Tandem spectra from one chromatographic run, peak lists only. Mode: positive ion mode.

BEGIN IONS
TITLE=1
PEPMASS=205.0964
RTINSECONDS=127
118.0624 999
115.0509 598
143.0710 454
91.0498 331
142.0661 331
117.0560 329
156.9741 222
130.0625 189
84.9553 152
116.0573 150
129.0538 150
90.0375 132
128.0449 130
133.0818 125
132.0792 123
155.0573 121
144.0779 113
141.0590 111
END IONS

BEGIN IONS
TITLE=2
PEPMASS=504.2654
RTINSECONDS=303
504.2671 999
486.2502 242
496.6611 142
324.0233 139
487.2696 117
407.1621 105
409.1620 102
265.0422 97
433.3322 97
406.2601 95
331.2878 93
456.8607 93
277.1479 90
213.1145 86
468.2796 86
494.4574 86
263.1202 85
468.2383 85
END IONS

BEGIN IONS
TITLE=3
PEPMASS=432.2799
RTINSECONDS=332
432.2814 999
237.0597 730
173.0906 644
215.0779 634
97.1011 605
206.0614 557
236.2952 557
178.0103 528
152.9728 519
355.1174 519
410.1276 490
249.1430 480
387.2563 480
291.0615 442
333.1066 442
340.2223 442
301.1310 432
195.0915 423
END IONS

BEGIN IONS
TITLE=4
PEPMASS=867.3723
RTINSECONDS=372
453.1685 999
454.1704 457
456.1820 131
455.1677 110
438.1949 97
437.1980 88
563.3266 78
607.1458 68
452.9907 67
455.2484 66
184.0749 63
323.1584 63
211.2097 61
397.2921 59
464.9012 59
164.9223 57
351.1286 55
296.9310 54
END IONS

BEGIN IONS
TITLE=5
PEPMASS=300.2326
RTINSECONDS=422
300.2315 999
159.0666 488
184.0744 366
172.0768 249
298.2174 213
185.0803 146
186.0932 132
160.0701 123
168.0759 92
173.0806 81
185.1070 63
185.2325 58
136.1123 50
93.0656 45
125.0945 45
132.0785 45
198.0936 45
145.0438 45
END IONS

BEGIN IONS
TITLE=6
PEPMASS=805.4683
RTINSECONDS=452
527.3203 999
184.0741 284
528.3265 259
549.3017 182
171.1384 127
380.1858 115
211.1418 107
264.0526 99
341.3814 95
104.1043 87
190.1530 86
51.0102 80
489.1361 80
528.3723 79
791.2532 79
168.8666 77
359.2762 77
379.1854 77
END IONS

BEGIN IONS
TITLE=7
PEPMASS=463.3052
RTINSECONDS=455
463.3035 999
156.0774 194
176.0795 139
164.0836 124
243.2110 124
280.0843 113
327.2300 113
105.0660 112
111.0371 112
164.9352 104
309.1903 104
155.0079 99
337.1555 99
216.8656 97
122.0253 93
169.0374 93
201.0981 90
267.2052 90
END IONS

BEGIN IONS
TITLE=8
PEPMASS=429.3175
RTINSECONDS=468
429.3189 999
324.3249 387
189.1349 125
215.1507 124
99.0796 114
264.2564 114
338.1428 109
132.0405 105
186.0892 104
257.1187 104
382.1177 102
107.0784 97
325.3352 95
193.1251 94
307.1454 92
387.2445 92
179.0674 90
297.2662 89
END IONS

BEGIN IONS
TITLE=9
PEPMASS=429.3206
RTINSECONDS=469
429.3200 999
324.3223 651
64.9683 219
326.3066 202
283.1767 176
213.1001 174
364.2820 153
199.0820 150
293.1713 148
121.1004 146
427.1394 143
218.1556 141
137.1275 136
371.2388 134
273.2272 132
355.2148 132
138.9844 129
327.0754 129
END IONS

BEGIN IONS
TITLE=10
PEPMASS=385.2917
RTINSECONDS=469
385.2914 999
184.0735 146
324.2309 125
324.3247 118
107.0825 111
177.0013 110
186.0746 110
203.1980 108
301.1689 108
135.1121 106
290.1263 97
331.9865 97
191.1743 96
329.2035 94
161.1256 90
319.2961 90
214.0849 89
315.1185 87
END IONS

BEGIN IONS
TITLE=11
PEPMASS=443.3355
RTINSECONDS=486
443.3343 999
184.0738 181
339.2445 114
262.1156 108
149.0597 105
118.9164 100
142.9448 98
172.0567 98
158.0297 97
173.1301 91
273.1389 88
130.0859 85
220.1422 85
229.0988 85
355.2154 85
339.3434 81
372.1707 78
173.9969 77
END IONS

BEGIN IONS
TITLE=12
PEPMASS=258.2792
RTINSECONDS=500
175.0615 999
146.0579 326
188.0687 270
147.0671 188
144.0780 152
135.1051 150
116.8679 146
175.1153 146
202.0858 144
119.0809 142
130.0584 136
173.1035 136
93.0578 134
174.9917 128
129.0606 126
122.0713 122
133.0520 120
133.0772 120
END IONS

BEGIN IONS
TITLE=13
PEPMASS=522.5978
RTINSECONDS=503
522.5949 999
264.2844 183
451.2951 164
166.0963 158
96.0793 148
164.9187 148
477.2087 137
262.1185 131
286.3129 127
351.2436 123
311.1578 121
149.0231 115
254.0775 115
263.2009 115
261.1442 113
267.0265 113
131.0783 111
142.9541 109
END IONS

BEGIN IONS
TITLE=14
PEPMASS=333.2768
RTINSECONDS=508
224.1293 999
152.1049 159
195.0892 110
150.0889 99
109.0646 73
137.0917 73
194.0703 67
121.0940 65
245.9753 65
107.0849 64
124.0864 64
164.1044 62
189.0915 62
131.0877 60
110.0943 59
116.9455 58
192.1241 55
107.0478 54
END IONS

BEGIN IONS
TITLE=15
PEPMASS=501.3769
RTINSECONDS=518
501.3806 999
363.2894 160
232.1128 118
277.1451 115
257.2054 109
151.0830 106
219.1701 102
481.1867 102
221.1196 98
135.0362 96
236.9928 96
281.1738 96
290.1031 94
310.2404 94
217.1237 91
393.1075 91
430.2640 91
197.0746 90
END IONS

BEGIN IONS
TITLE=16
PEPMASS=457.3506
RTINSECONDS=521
457.3506 999
113.0635 95
415.2641 90
123.0771 84
201.0220 84
256.2589 84
183.0689 79
299.1611 79
232.8701 78
323.2509 78
454.5185 78
133.1002 77
219.1049 77
392.3188 77
404.3272 77
308.1810 76
108.0846 74
142.9445 74
END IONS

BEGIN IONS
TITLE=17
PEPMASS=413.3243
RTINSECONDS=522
413.3240 999
184.0738 129
153.0515 114
410.4721 113
163.0517 89
218.7729 86
125.1280 79
191.0454 79
119.0834 78
151.0711 78
124.0341 76
231.0993 72
393.3458 72
144.0711 71
174.0992 68
217.1940 67
246.1155 61
139.0385 60
END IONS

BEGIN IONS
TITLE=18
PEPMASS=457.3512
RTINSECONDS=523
457.3521 999
252.9259 160
81.0661 150
105.0661 136
179.0491 136
163.0010 131
140.0647 125
70.0024 121
137.1301 119
269.2174 115
251.1082 113
243.0967 111
342.2902 109
183.0907 105
143.9781 101
101.0704 99
177.1232 97
252.0667 97
END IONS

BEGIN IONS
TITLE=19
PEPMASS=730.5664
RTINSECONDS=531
184.0725 999
421.2549 365
133.0811 249
221.1340 245
89.0575 191
377.2982 170
591.5346 164
177.1114 152
422.2579 149
590.5126 137
346.7973 128
344.3315 126
365.2908 111
560.5052 107
185.0771 104
250.1158 102
225.8313 101
421.3080 101
END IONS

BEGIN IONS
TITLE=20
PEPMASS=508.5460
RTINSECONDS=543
508.5492 999
465.3134 104
256.2688 97
189.1705 85
506.3938 80
167.1304 79
245.1432 78
151.0734 76
310.2820 76
436.7695 76
466.3305 76
133.0819 75
239.2009 75
282.3182 73
339.1527 73
492.5537 73
127.1662 72
472.3925 72
END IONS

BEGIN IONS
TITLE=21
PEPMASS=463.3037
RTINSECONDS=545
463.3044 999
351.1749 375
352.1843 132
147.0640 122
334.3012 119
270.2225 114
121.0982 109
199.0624 107
416.4234 107
287.2386 101
147.0977 97
189.1212 97
265.0876 97
158.9980 96
335.2432 96
206.1841 94
399.2392 94
189.0502 92
END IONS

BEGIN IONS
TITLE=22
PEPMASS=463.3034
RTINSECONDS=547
463.3038 999
351.1811 480
461.3505 338
176.0821 280
368.3528 261
133.0841 245
199.0539 235
222.0868 229
270.2486 229
166.9145 226
347.3242 226
458.3192 219
213.1552 206
393.2131 206
427.3571 203
97.0638 200
126.0589 200
242.1922 200
END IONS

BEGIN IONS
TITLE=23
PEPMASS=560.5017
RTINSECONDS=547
560.5007 999
517.3275 128
175.1154 51
120.9669 49
423.3773 49
100.1113 49
519.2962 49
546.6552 47
149.0886 47
277.2098 47
146.9121 46
175.1364 46
557.4109 46
403.2208 44
110.0694 43
184.0768 43
293.2125 43
293.1746 41
END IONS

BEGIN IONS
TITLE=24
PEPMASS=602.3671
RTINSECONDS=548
602.3620 999
292.1507 282
542.3441 261
246.1455 246
301.1407 206
274.1461 186
335.2542 178
516.4707 178
228.1364 173
307.1874 160
432.1291 147
256.1366 139
544.3578 131
371.1585 127
207.9921 121
294.1776 116
431.2163 116
347.1540 113
END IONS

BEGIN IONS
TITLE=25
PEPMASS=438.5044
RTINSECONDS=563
438.5050 999
140.0789 158
97.0954 137
420.3806 131
109.0999 129
159.1112 123
208.9970 123
212.2454 122
205.1213 120
137.1022 116
198.1776 110
392.2646 108
223.0986 104
419.3867 104
243.2829 101
166.0915 99
181.1192 99
160.1333 97
END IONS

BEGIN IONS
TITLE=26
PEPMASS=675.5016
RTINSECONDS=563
675.5052 999
319.2247 271
351.2071 255
347.2913 250
275.1534 189
337.1064 184
449.1408 179
381.2915 176
133.0845 174
672.9941 174
165.1220 168
395.2782 168
366.2013 166
403.2976 166
413.2785 166
307.2263 163
420.2787 160
249.1561 158
END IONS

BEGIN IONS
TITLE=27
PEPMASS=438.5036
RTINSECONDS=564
438.5024 999
301.0972 199
69.9060 188
121.0985 175
81.0644 168
112.1188 168
138.0886 157
270.3114 157
274.8436 139
177.1604 137
224.1063 134
251.2502 132
391.3401 132
243.2891 130
375.3645 130
97.0993 128
124.8614 128
173.0727 128
END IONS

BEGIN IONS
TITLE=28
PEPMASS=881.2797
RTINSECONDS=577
471.1042 999
473.1011 659
472.1075 299
474.1035 174
549.3312 70
475.1005 69
172.1132 68
476.1046 59
549.4728 43
477.3512 42
393.0981 40
402.8091 39
405.2984 39
578.2458 39
473.1723 38
527.4276 37
173.1216 37
345.1747 37
END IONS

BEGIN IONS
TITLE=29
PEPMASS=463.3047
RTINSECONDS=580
463.3055 999
351.1819 633
137.1299 488
161.1332 447
199.1129 436
270.3174 424
297.1156 389
101.0663 383
125.0589 383
353.1931 378
99.0777 372
107.0785 372
177.1230 366
461.3632 360
231.2048 354
407.2425 349
139.0430 331
307.1526 331
END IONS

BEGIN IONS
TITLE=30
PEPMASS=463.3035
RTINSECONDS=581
463.3015 999
351.1809 173
352.1788 112
265.2672 84
85.1008 80
242.2135 80
211.2033 78
175.1520 76
151.1122 75
407.2413 75
295.1209 73
460.3806 71
125.0676 70
182.0641 70
195.1356 65
320.3016 65
193.0503 64
299.0542 64
END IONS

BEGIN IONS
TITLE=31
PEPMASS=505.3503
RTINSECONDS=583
505.3490 999
393.2253 294
503.3176 235
503.3743 212
168.1287 174
95.0802 167
391.2129 150
361.3171 148
174.1328 143
211.0936 141
198.9164 136
239.2467 136
163.1503 134
166.0934 134
205.1975 134
316.3155 132
137.0552 125
265.2265 125
END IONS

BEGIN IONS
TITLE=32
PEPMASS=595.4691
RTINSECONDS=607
264.2676 999
265.2715 424
282.2806 264
248.1301 249
411.3785 195
266.1360 193
135.0822 165
593.2956 146
264.3075 133
464.2668 131
149.0960 129
245.1215 129
82.0607 127
169.1978 122
175.1129 122
162.0607 120
577.5878 120
345.1866 118
END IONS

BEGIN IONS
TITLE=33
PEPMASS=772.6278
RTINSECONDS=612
264.2669 999
184.0729 895
195.0034 558
574.5554 480
252.2700 367
593.5732 343
575.5578 309
282.2780 256
592.5662 236
754.6092 236
755.6241 234
576.5779 198
562.5587 191
603.4280 183
563.5443 171
387.3228 166
208.9333 164
249.2559 164
END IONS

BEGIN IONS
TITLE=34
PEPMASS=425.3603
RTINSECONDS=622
425.3606 999
256.8987 76
215.1476 73
169.1717 71
210.9724 69
295.2680 65
203.0193 64
324.3237 62
359.1705 62
405.3768 61
297.3312 60
124.0847 56
149.0594 56
195.1135 56
217.1847 56
107.9296 54
109.1038 54
154.0811 54
END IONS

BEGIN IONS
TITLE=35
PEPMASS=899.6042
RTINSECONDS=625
899.6011 999
219.1727 238
220.1763 57
255.2322 48
409.1460 45
261.1764 44
641.4462 39
388.2780 37
144.0781 35
615.4902 35
459.3711 33
897.7136 33
527.1959 32
737.5582 30
746.4055 30
311.3402 30
521.3246 30
619.3032 30
END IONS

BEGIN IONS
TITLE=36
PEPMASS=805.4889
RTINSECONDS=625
527.3030 999
415.1737 987
471.2382 819
184.0735 439
416.1757 360
528.3021 356
731.4133 297
675.3495 278
620.3007 273
676.3484 249
583.3568 244
563.2294 237
529.3162 194
564.2289 181
581.2471 164
472.2372 162
802.6177 157
732.4144 154
END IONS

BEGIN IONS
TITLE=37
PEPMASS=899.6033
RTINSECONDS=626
899.6003 999
219.1717 214
220.1774 111
681.4320 94
115.0783 80
324.4028 74
88.8981 71
337.2846 69
675.3412 69
593.4019 66
165.1651 64
203.1442 64
305.0971 63
497.2196 63
594.3901 63
288.1727 59
161.0550 58
249.1180 56
END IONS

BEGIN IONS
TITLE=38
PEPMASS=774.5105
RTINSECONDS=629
774.5132 999
184.0694 459
195.0049 377
772.4916 311
772.5544 257
334.1777 254
714.4904 213
295.1164 177
332.1415 170
298.3188 168
523.5907 159
109.0579 157
342.1639 157
221.1453 154
99.1111 150
771.5615 143
411.1942 141
467.2469 141
END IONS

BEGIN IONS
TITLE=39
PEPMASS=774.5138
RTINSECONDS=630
774.5114 999
772.4992 412
184.0699 304
264.2692 291
772.5509 200
90.0790 151
306.1722 147
265.2784 144
352.1693 134
461.3112 132
293.1371 130
364.1945 130
577.5136 128
592.5536 128
714.4962 127
295.1180 123
574.5502 123
713.5020 123
END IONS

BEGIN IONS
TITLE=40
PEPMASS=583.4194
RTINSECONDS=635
225.0746 999
207.0653 296
179.0668 288
197.0790 282
151.0730 215
226.0782 214
264.2637 191
252.2713 181
581.3870 177
113.0591 174
215.1767 172
282.2812 151
189.0937 145
142.8304 141
145.0986 141
102.0719 130
351.2544 124
210.1878 122
END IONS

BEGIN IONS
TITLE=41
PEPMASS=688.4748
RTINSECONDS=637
688.4748 999
251.0919 335
269.1022 296
308.1506 250
686.4570 192
628.4567 191
205.0857 156
101.0661 150
233.0746 150
325.1655 140
571.3951 120
631.4157 120
280.1523 117
516.3203 113
576.3514 112
309.1564 108
632.4189 107
579.3172 86
END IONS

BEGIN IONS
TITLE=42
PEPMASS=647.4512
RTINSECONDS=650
647.4538 999
264.2661 223
645.5336 114
628.5141 103
219.0636 93
517.3108 88
535.3227 88
282.2865 86
271.1283 85
299.2326 85
278.1878 78
599.5376 78
423.1962 77
601.4700 74
77.0364 73
423.8098 73
629.4999 73
124.0471 72
END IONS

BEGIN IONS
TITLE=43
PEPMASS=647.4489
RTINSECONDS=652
647.4503 999
264.2664 381
535.3248 216
423.1985 213
628.4948 152
628.6121 142
645.5308 125
187.1555 94
262.2438 94
517.3160 94
185.1323 85
264.3050 85
230.1361 83
251.2024 82
254.0681 82
265.2987 80
467.3726 79
181.0841 77
END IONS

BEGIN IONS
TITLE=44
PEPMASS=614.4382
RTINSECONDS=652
614.4399 999
502.3153 164
503.3142 151
339.2844 111
121.0960 91
446.2462 87
110.0298 80
201.0361 80
223.2051 76
224.0582 76
305.1596 75
291.2023 69
496.3379 68
522.5554 68
545.4384 68
193.0782 67
554.9547 67
326.2708 66
END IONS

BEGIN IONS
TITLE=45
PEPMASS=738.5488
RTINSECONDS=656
738.5478 999
184.0725 263
260.1643 112
209.0788 49
95.0823 48
163.0795 46
180.1517 46
333.1067 44
254.1093 44
599.6257 44
211.1055 40
492.2368 40
305.1318 39
461.4397 38
559.3416 38
279.1504 37
643.4919 37
163.9997 37
END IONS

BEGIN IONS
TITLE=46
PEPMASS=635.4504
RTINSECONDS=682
635.4497 999
633.4329 646
365.2397 172
522.2996 159
163.1534 139
597.4921 137
393.1787 135
523.3340 135
141.1255 129
239.0569 129
153.1134 113
395.8477 113
273.2312 111
341.3056 111
434.1820 109
524.3333 109
351.4121 107
521.3093 107
END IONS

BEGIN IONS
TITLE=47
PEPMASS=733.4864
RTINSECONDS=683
733.4821 999
184.0745 748
730.5231 251
279.0865 161
617.4941 137
673.4639 132
561.3839 130
363.1790 125
274.1383 115
127.1460 105
592.5380 103
339.1600 100
675.4704 98
431.1875 96
622.3481 96
648.4836 96
656.4449 96
185.1323 94
END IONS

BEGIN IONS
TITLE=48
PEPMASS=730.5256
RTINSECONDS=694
279.0841 999
184.0721 711
297.0950 646
673.4441 256
233.0779 253
730.5278 253
239.0890 229
261.0780 210
189.0907 207
305.1136 194
175.0703 183
243.0709 183
286.2718 180
465.2851 180
207.1037 178
208.1004 175
111.1123 172
264.2708 172
END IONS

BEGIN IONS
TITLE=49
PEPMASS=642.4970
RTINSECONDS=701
253.0712 999
209.0770 955
181.0455 481
235.0592 404
207.0644 270
181.0831 263
213.0755 247
254.0828 242
163.0761 240
214.0767 237
313.2343 203
212.2512 190
309.1304 185
204.1233 183
99.0483 180
535.3237 178
597.5602 170
327.1446 165
END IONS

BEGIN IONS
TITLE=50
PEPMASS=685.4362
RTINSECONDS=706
685.4364 999
359.0284 215
360.0294 204
281.0516 172
429.0886 134
335.2139 123
617.5148 112
223.0692 103
418.3806 103
497.2768 102
305.2010 99
618.5006 99
239.0972 95
301.2930 93
213.0777 92
251.1172 89
418.9908 89
355.0714 88
END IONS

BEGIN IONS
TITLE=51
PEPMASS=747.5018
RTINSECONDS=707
747.5017 999
251.0916 303
269.0978 294
743.5308 205
124.0863 184
184.0694 181
575.3563 158
745.5499 151
603.5374 140
381.2322 119
471.3125 118
666.5259 117
572.6960 104
632.4109 104
180.1142 96
283.2635 92
241.0735 89
282.0971 88
END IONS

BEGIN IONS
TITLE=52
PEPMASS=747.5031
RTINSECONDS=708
747.5031 999
251.0934 280
687.4772 143
269.0982 130
252.1027 97
744.5448 97
184.0748 94
253.1186 89
605.5387 86
424.2688 77
709.4080 76
284.1679 73
513.5793 71
710.3950 67
177.0913 66
205.0960 66
270.1086 66
518.2704 66
END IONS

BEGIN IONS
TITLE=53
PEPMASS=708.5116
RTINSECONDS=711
663.4553 999
607.3915 932
551.3304 573
495.2697 492
608.3952 463
552.3309 313
664.4647 307
496.2718 238
665.4565 223
184.0735 108
553.3380 102
205.1012 89
345.3900 89
584.8387 80
469.3908 74
551.6683 73
705.4702 66
708.5166 66
END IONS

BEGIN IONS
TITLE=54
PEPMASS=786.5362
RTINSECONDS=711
124.0847 999
607.3842 193
663.4570 168
125.0797 90
617.5203 82
619.5018 70
608.4091 69
489.8456 68
643.5349 67
207.9952 62
235.1541 62
664.4551 60
185.0784 58
618.5896 57
126.0993 56
174.1569 56
261.0515 56
364.2939 53
END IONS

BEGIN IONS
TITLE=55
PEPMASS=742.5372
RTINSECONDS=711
101.0678 999
251.0906 903
269.1033 776
124.0856 616
308.1498 477
687.4838 307
686.4376 277
233.0831 223
603.5312 221
223.0991 205
252.0938 199
123.0906 174
555.3394 171
165.1117 165
177.0677 164
463.4023 164
685.4405 160
740.5695 160
END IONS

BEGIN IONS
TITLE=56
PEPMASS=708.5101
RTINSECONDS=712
551.3297 999
607.3917 918
663.4540 846
495.2678 692
608.3938 682
552.3341 347
664.4578 284
665.4641 194
609.4050 161
496.2689 148
553.3362 134
439.2114 133
708.5023 106
260.2034 84
705.5309 74
663.2039 73
610.1550 67
433.2653 66
END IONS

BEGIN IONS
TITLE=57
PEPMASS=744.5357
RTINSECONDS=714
269.0996 999
744.5346 826
251.0904 469
687.4802 350
205.0829 235
742.5260 214
252.0918 200
270.1038 200
603.5359 168
233.0777 165
309.1436 150
685.4413 131
663.4467 130
381.2197 127
308.1460 118
605.4244 112
685.5514 110
607.3742 107
END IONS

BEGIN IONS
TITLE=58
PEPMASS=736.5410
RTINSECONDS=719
184.0722 999
290.1359 270
736.5403 232
308.1488 200
244.1756 181
205.0436 160
324.1443 160
460.4230 160
508.2582 149
239.0589 146
288.1248 146
552.3202 146
174.1222 144
98.9825 142
98.0887 139
288.1889 139
262.1437 137
211.0819 135
END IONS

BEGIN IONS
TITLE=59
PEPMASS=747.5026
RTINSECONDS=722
747.5021 999
744.5355 718
745.5459 588
251.0918 282
269.1033 221
233.0821 201
184.0758 195
603.5389 194
684.5100 161
273.1348 136
263.0005 131
317.2387 124
513.3798 122
270.1030 117
243.9428 115
709.3975 111
308.1630 109
324.1909 109
END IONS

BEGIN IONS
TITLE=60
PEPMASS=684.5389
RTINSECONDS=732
225.0744 999
207.0637 760
243.0872 414
265.1261 410
264.1204 306
246.9637 272
291.1561 272
413.2609 256
133.0817 242
182.9584 242
321.2166 242
388.2540 242
226.0748 239
163.1173 232
255.2350 225
190.9048 219
627.8049 215
392.2711 212
END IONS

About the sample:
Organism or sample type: Pseudomonas aeruginosa
Mass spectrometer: maXis
Strain: PA14
Treatment: bicarbonate
Title: Bicarbonate and Pseudomonas 3D
